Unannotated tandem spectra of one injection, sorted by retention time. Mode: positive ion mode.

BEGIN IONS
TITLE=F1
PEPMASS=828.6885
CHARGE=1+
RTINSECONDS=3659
687.6835 100
810.7852 59
769.6318 51
183.9969 35
785.5996 32
643.6851 18
768.6182 16
798.0692 13
820.0388 13
686.6953 13
645.5293 12
685.6068 11
809.9943 10
786.6921 9
798.8716 8
811.5957 8
630.6548 8
605.5791 7
END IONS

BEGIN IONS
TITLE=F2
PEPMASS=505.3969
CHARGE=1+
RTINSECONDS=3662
487.5590 100
488.3718 42
460.3015 42
459.5083 28
486.5949 22
447.4353 20
283.0373 16
469.4711 16
463.1986 15
405.1529 14
455.5300 14
281.1390 13
417.2879 12
282.0734 12
323.1957 11
373.3534 11
499.5061 10
150.9871 9
END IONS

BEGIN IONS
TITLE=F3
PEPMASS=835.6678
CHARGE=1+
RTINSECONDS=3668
652.5988 100
653.6028 46
776.5911 28
146.9815 23
777.5951 14
654.6086 8
184.0729 7
612.6073 4
778.5995 3
630.6179 3
END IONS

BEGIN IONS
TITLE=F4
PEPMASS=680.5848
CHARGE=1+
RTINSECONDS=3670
409.3768 100
381.3533 97
575.5834 91
663.6514 33
603.6021 12
547.5626 9
383.3782 8
435.3876 7
410.0497 5
382.0514 5
576.3665 4
662.6405 2
END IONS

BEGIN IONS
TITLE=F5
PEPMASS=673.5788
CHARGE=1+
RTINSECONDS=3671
655.6128 100
341.2843 75
315.2303 59
389.2893 43
297.2364 18
371.2507 14
203.1705 7
217.0912 6
656.5223 4
231.1041 3
589.6379 2
613.6196 2
603.6611 2
581.5533 2
353.3029 2
387.3240 2
END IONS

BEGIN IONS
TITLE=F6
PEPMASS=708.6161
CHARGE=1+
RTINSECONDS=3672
495.2639 100
551.3260 49
184.0725 40
439.2018 18
607.3890 11
185.0761 10
186.0769 4
END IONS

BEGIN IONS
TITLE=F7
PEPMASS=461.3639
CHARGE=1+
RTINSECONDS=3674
289.1698 100
141.0582 82
303.2254 75
155.1516 52
307.1901 51
99.1291 40
321.3271 39
443.4537 33
149.0185 15
288.3302 11
113.1418 8
83.1002 7
444.3916 6
387.3591 6
416.1887 6
403.4025 4
405.3277 3
442.4314 3
END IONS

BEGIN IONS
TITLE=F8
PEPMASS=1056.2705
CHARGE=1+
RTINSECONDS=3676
355.0402 100
371.0741 92
445.1312 81
340.9760 55
429.1342 49
519.1458 25
280.9951 24
267.0373 23
503.1264 20
325.0199 14
250.9358 11
1038.0955 7
593.2025 5
667.2873 4
265.0103 4
997.9011 4
249.0073 4
586.7883 3
END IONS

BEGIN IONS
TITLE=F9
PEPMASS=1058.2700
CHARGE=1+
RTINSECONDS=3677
371.1515 100
355.0721 95
445.1802 68
373.1289 49
266.9179 46
341.0479 46
431.2266 44
447.2213 41
357.1380 40
356.1129 38
430.2480 37
429.1790 37
446.2386 30
521.2114 26
281.0346 26
342.9532 23
519.1565 21
372.1143 18
END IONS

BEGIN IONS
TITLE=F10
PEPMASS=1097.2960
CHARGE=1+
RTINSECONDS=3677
1080.1338 100
1081.1708 87
813.5642 73
949.8203 71
1003.6569 54
849.7859 50
1041.7959 49
936.5754 49
678.4974 48
772.6196 48
1039.8855 47
996.0664 45
725.6355 44
722.6455 43
493.4451 42
530.7153 42
852.0446 41
472.3467 39
END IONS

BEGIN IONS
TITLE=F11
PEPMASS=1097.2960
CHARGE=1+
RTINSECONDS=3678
1078.9860 100
1080.0544 69
1067.8113 64
1036.5699 53
1053.2208 33
1037.4075 30
1023.8840 24
1054.4080 24
1038.1438 22
1068.7373 22
759.6184 21
978.3860 21
964.6586 20
1051.5703 17
469.2792 16
1002.7814 15
1033.1479 15
953.8904 15
END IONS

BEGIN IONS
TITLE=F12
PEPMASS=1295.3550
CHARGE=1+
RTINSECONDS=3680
1260.2806 100
1259.2263 20
605.7935 13
503.1747 13
1244.1580 11
1092.7931 11
371.2814 10
1091.1586 10
929.9587 10
750.8596 10
1258.3323 10
1059.8412 10
825.8214 9
645.6311 9
934.9779 9
669.4459 8
416.0977 8
799.7288 8
END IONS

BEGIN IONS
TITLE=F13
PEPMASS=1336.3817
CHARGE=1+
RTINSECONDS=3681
835.8135 100
917.9490 98
1279.4495 95
429.1451 58
1040.3922 56
1035.7830 51
1135.0391 49
943.9261 49
1290.3086 48
809.8057 47
1281.0345 47
1301.2211 45
793.8942 44
815.8739 40
736.5934 38
1277.6373 38
593.6842 38
732.5312 33
END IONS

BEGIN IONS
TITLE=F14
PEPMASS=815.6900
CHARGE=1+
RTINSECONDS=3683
184.0076 100
797.7504 23
185.0003 20
796.7180 12
186.0728 5
END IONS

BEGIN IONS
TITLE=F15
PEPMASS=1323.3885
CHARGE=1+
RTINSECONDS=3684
1261.5806 100
355.1286 75
429.3919 59
430.1429 56
356.1686 55
357.0682 54
431.1079 47
505.2066 41
281.0479 38
1260.6244 36
958.9803 27
1264.4739 27
503.1683 24
594.6017 20
747.4596 19
920.9512 18
268.1248 17
800.0526 16
END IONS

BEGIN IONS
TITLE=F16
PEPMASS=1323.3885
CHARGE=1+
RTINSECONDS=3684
355.0355 100
1260.3617 85
429.1686 45
503.1528 29
281.0620 25
356.1597 25
430.1344 18
342.0860 16
1119.9561 15
341.1228 13
957.8513 12
325.1069 11
504.1472 10
445.3162 9
282.2302 9
415.0157 8
446.2908 8
371.2022 8
END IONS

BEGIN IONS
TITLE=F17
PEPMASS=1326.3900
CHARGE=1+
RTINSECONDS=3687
1263.3688 100
357.1147 64
341.2270 46
431.0549 39
430.1804 35
580.3112 30
505.2245 26
1208.6581 25
328.0226 24
449.0887 20
954.0187 20
503.2565 19
355.0737 18
280.9779 17
506.1260 16
1264.3721 14
1308.0928 14
301.0602 10
END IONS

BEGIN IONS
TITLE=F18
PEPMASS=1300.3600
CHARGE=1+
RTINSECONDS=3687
1265.3794 100
END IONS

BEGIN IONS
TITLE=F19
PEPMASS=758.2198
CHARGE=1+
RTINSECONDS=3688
299.0606 100
281.0501 75
359.0273 74
149.0443 66
184.0724 56
415.0351 51
341.0166 47
355.0686 46
221.0835 42
225.0420 31
344.9751 19
239.0939 19
429.0873 16
285.0086 16
167.0547 14
475.0016 6
326.9643 6
223.0627 4
END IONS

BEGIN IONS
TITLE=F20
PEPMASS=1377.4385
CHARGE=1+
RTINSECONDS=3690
1334.1796 100
1012.0391 70
1348.4637 64
1332.2260 61
1360.1166 51
1251.0630 44
1014.3961 29
END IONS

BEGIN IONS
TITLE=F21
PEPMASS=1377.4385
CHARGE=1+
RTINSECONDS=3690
730.5394 100
1012.9739 68
824.1178 31
1084.9601 29
934.7860 25
END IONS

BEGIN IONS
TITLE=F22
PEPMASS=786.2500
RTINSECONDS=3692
184.0425 100
726.5839 80
644.7211 35
727.6125 22
767.7345 15
602.6094 11
645.7322 10
725.6750 10
768.7267 7
601.6173 7
184.9096 5
503.1003 4
603.6548 3
643.7647 3
743.6476 3
END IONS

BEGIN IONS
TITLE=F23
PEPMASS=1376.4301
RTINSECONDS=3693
982.8835 100
1290.3192 91
1359.0901 60
1316.4832 55
1244.2170 50
1230.2228 48
1011.9612 46
1346.3242 45
1330.2579 43
846.6991 37
369.8721 29
772.8062 25
1358.2540 25
490.4145 15
END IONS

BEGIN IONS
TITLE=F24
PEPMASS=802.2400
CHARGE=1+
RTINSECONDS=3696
183.9751 100
759.6206 59
660.6644 51
661.6570 29
783.7355 14
678.8143 10
742.8329 9
659.8763 8
784.9092 5
184.8804 5
758.7460 5
442.3712 3
743.7014 3
677.6307 3
741.8835 3
679.8215 3
658.9420 3
369.3828 3
END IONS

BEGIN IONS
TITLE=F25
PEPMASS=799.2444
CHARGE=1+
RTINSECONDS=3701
184.0025 100
657.6534 45
739.5315 44
781.7700 22
658.6421 21
740.5779 19
755.5406 18
618.8052 9
780.7919 8
616.7106 8
615.5680 8
756.6233 7
185.0091 6
636.7737 4
617.9014 4
635.7880 3
265.2922 2
613.7070 2
END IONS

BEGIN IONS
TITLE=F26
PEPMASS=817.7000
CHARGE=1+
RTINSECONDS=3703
183.9644 100
184.9256 24
799.7979 14
798.7574 10
185.9577 10
758.5916 8
757.6642 4
773.5184 4
774.7179 3
END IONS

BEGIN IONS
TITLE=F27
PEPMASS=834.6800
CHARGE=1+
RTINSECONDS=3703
776.7053 100
774.6823 20
775.7178 20
446.3705 11
649.5787 10
652.7714 8
747.6595 7
END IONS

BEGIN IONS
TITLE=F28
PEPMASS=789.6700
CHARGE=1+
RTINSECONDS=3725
183.9915 100
771.7383 11
184.9761 11
770.6926 4
185.9607 2
END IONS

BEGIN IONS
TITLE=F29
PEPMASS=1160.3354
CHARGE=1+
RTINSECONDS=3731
1112.3206 100
429.0972 47
1126.3752 32
430.0983 29
355.1096 24
356.1577 20
503.0597 15
504.1111 14
1111.1992 14
998.9940 13
341.0131 11
281.0208 8
1096.6343 5
445.1636 5
268.0502 4
446.2323 4
1095.6360 4
813.9740 3
END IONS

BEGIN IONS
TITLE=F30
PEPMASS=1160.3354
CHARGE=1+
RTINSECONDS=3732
1111.3151 100
355.0146 67
429.1334 63
1125.2377 52
341.0225 22
503.0288 19
1110.6040 18
281.0467 14
445.0969 11
577.0516 10
998.9531 10
266.9720 9
371.1403 8
997.9332 8
1142.0298 7
997.2114 5
651.2267 5
1095.3378 4
END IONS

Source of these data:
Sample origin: Mus musculus
Mass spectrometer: LTQ Orbitrap Velos
Method: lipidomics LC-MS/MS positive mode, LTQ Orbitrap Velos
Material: lung
Time: 4 days
Dataset: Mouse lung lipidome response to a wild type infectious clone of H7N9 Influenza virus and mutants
